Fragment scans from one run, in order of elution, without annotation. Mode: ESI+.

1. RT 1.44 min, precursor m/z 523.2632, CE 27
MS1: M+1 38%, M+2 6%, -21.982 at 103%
523.2629 100
173.4994 1

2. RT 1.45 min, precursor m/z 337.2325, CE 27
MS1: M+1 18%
337.2806 1
337.2326 100
337.1942 1
337.1851 1

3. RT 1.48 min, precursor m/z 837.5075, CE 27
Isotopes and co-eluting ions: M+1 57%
525.2697 1
523.2630 100
337.2331 2

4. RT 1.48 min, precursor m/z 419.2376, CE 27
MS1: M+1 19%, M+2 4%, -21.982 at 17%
419.2374 100
359.2136 1
148.8458 1
148.8275 1
133.0850 1

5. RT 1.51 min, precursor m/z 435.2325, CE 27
435.2327 100
417.2813 1
417.2243 1
352.7714 1
271.1497 14
253.1391 1
199.1679 1
185.0767 1
158.1089 1
154.0259 1
148.8537 1
148.8439 2
148.8353 1
148.8259 1
143.0305 1
113.0205 1
89.0591 1
85.0368 1

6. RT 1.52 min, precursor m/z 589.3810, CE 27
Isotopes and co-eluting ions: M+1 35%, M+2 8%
173.4977 2
89.1068 100

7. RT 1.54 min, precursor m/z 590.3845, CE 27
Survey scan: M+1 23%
488.0454 1
408.4158 1
408.3824 1
335.2564 2
307.1225 1
289.0690 1
265.9128 1
233.7845 1
184.0728 3
170.9703 1
153.0442 2
90.1102 16
89.1069 100
79.8810 1
78.9498 1

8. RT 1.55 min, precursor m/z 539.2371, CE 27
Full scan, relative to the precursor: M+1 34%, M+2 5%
539.2363 100
521.3391 3
493.2156 2
471.2770 2
199.1678 1
185.0757 23
184.0721 99
105.1096 1
104.1064 4
86.0960 1

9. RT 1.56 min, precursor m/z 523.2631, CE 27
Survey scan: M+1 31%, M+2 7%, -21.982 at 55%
523.2629 100
338.2747 7
337.2718 1

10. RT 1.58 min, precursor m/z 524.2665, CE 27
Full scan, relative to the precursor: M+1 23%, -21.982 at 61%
524.2665 100
406.1516 1
339.2779 10
338.2747 4
337.2718 5
335.2558 4
184.0717 1
133.0848 1
121.1004 1
89.0591 1
81.0692 1

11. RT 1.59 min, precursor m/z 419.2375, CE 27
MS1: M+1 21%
419.2374 100
271.1499 1

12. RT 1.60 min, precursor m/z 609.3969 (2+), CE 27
1089.6118 1
541.3064 5
482.2341 3
375.1986 3
336.2596 5
335.2552 2
331.1729 3
287.1474 5
283.1733 3
243.1216 5
239.1480 2
228.2022 7
227.1990 100
199.0951 2
195.1218 2
183.1730 2
177.1110 8
173.5026 6
155.0692 4
137.0588 2
133.0851 22
131.0693 2
111.0434 2
109.1005 2
95.0848 1
95.0487 2
89.0592 19
87.0434 3

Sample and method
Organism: Helicoverpa armigera
Instrument: Thermo Fusion Tribrid Orbitrap
Time: late response (48 h)
Medium: artificial diet
Method: positive mode
Treatment: artificial diet with rCanPI-7 protease inhibitor
Material: whole larvae
Sample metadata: sample source: Late
Dataset: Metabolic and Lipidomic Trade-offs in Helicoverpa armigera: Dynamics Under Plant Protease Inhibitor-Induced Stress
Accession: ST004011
